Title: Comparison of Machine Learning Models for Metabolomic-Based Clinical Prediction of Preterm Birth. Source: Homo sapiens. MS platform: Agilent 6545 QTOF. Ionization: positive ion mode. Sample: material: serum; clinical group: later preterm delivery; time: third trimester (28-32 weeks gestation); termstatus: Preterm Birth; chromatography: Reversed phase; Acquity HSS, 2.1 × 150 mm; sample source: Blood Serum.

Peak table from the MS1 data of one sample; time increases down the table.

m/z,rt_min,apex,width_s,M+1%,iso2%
293.146,3.09,6.8e2,3,-,-
159.026,3.09,6.0e2,3,-,-
253.066,3.09,4.6e2,6,-,-
138.066,3.09,4.3e2,2,-,-
185.078,3.09,1.9e3,4,-,-
171.099,3.09,1.7e3,4,-,-
156.037,3.09,1.4e3,4,-,-
279.131,3.09,8.8e2,5,-,-
203.053,3.09,6.9e2,3,-,-
337.172,3.09,5.8e2,4,-,-
261.121,3.10,2.1e3,9,-,-
305.119,3.10,1.1e3,9,-,-
212.091,3.10,5.7e2,10,-,-
319.161,3.11,2.1e3,15,25,-
169.097,3.11,4.9e2,4,-,-
387.199,3.11,4.3e2,4,-,-
239.088,3.12,9.0e2,4,-,-
144.102,3.12,7.7e2,5,-,-
184.094,3.12,9.0e2,8,-,-
165.052,3.12,6.0e2,4,-,-
194.117,3.12,4.7e2,17,-,-
201.109,3.13,1.2e3,4,-,-
172.132,3.14,9.1e2,4,-,-
224.089,3.14,8.4e2,8,-,-
186.112,3.14,4.5e2,3,-,-
251.055,3.15,7.9e2,3,-,-
225.110,3.15,5.4e2,5,-,-
319.135,3.15,5.3e2,6,-,-
133.051,3.15,4.5e2,3,-,-
194.079,3.15,1.3e3,4,-,-
107.541,3.15,8.3e2,5,-,-
87.028,3.16,8.3e2,5,-,-
144.081,3.16,4.3e2,5,-,-
224.127,3.17,1.4e3,3,-,-
219.053,3.17,2.8e3,5,-,-
300.132,3.18,6.5e2,4,-,-
210.074,3.18,5.5e2,10,-,-
247.114,3.19,2.5e3,5,-,-
173.080,3.19,9.1e2,6,-,-
211.093,3.19,2.6e3,19,-,-
227.138,3.19,1.6e3,4,-,-
242.100,3.19,9.1e2,5,-,-
195.110,3.20,1.5e3,4,-,-
168.100,3.20,1.1e3,5,-,-
258.206,3.20,4.5e2,3,-,-
155.069,3.20,4.3e2,4,-,-
146.117,3.20,9.2e2,3,-,-
185.128,3.21,1.6e3,3,-,-
193.084,3.21,6.0e2,4,-,-
235.054,3.21,4.6e2,3,-,-
287.109,3.22,1.2e3,5,-,-
126.055,3.22,6.6e2,4,-,-
108.044,3.22,4.4e2,2,-,-
231.083,3.22,1.8e3,5,-,-
221.089,3.23,1.4e3,3,-,-
160.957,3.23,4.3e2,37,-,-
307.135,3.24,5.7e2,6,-,-
334.172,3.24,5.2e2,5,-,-
181.047,3.24,4.7e2,3,-,-
208.094,3.25,1.1e3,12,-,-
283.164,3.25,7.3e2,11,-,-
165.052,3.25,7.2e2,4,-,-
111.044,3.25,4.5e2,4,-,-
214.143,3.25,1.8e3,3,-,-
143.070,3.25,1.1e3,3,-,-
190.143,3.25,4.7e2,2,-,-
115.075,3.25,4.3e2,4,-,-
306.149,3.26,9.2e2,12,-,-
196.094,3.26,4.6e2,12,-,-
259.114,3.26,4.3e2,17,-,-
323.156,3.27,1.2e3,11,-,-
165.112,3.27,2.0e3,4,-,-
404.214,3.28,2.3e3,3,22,-
169.016,3.28,1.1e3,4,-,-
491.655,3.28,1.1e3,3,46,-
249.063,3.28,1.0e3,3,-,-
276.143,3.28,9.4e2,4,-,-
102.033,3.28,7.5e2,4,-,-
105.525,3.28,6.1e2,5,-,-
335.156,3.28,5.2e2,4,-,-
175.033,3.28,1.7e3,4,-,-
144.102,3.28,1.5e3,3,-,-
472.681,3.28,6.3e2,4,-,-
164.068,3.28,5.9e2,7,-,-
260.110,3.28,4.6e2,4,-,-
966.338,3.28,4.5e2,3,-,-
163.084,3.28,4.3e2,3,-,-
153.052,3.29,1.0e3,4,-,-
244.128,3.29,6.8e2,5,-,-
131.036,3.29,4.5e2,5,-,-
256.115,3.29,5.3e2,4,-,-
180.063,3.29,4.3e2,7,-,-
189.075,3.30,9.2e2,3,-,-
273.130,3.30,8.1e2,8,-,-
185.115,3.30,4.5e2,2,-,-
238.104,3.30,7.1e2,4,-,-
258.169,3.31,1.4e3,4,-,-
250.105,3.31,6.6e2,5,-,-
167.012,3.31,5.4e2,83,-,-
191.092,3.32,1.2e3,3,-,-
